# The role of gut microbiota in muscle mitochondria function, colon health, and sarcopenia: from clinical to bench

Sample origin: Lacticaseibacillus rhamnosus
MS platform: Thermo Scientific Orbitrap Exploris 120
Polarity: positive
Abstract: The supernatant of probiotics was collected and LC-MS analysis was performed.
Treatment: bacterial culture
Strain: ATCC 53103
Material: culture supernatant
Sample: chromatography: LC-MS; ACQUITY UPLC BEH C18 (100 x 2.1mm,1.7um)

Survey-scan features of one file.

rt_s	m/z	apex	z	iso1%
131	812.5	5.7e6	1	39
131	597.9	3.7e6	-	-
131	1150.7	2.1e6	1	64
131	826.9	1.7e6	-	-
131	636.4	1.6e6	-	-
131	243.1	1.3e6	-	-
131	723.9	1.3e6	-	-
131	701.9	1.2e6	-	-
131	591.4	1.1e6	-	-
131	639.3	1.1e6	-	-
131	337.2	1.0e6	-	-
131	745.9	6.8e5	-	-
131	128.1	6.6e5	-	-
131	506.3	6.6e5	-	-
131	776.4	5.8e5	-	-
131	855.5	5.2e6	-	-
131	619.9	5.0e6	-	-
131	841.2	4.6e6	-	-
131	840.5	4.4e6	1	67
131	855.2	4.3e6	1	68
131	840.9	4.1e6	-	-
131	869.9	3.9e6	-	-
131	826.5	3.7e6	-	-
131	870.2	3.7e6	-	-
131	826.2	3.5e6	-	-
131	620.4	3.4e6	-	-
131	884.6	2.8e6	-	-
131	723.4	1.9e6	-	-
131	701.4	1.8e6	1	40
131	638.8	1.7e6	1	31
131	738.9	1.5e6	-	-
131	658.4	1.5e6	-	-
131	886.5	1.3e6	-	-
131	803.2	1.3e6	-	-
131	802.5	1.3e6	-	-
131	804.2	1.2e6	-	-
131	613.4	1.2e6	-	-
131	818.2	1.2e6	-	-
131	817.5	1.1e6	-	-
131	831.8	1.0e6	-	-
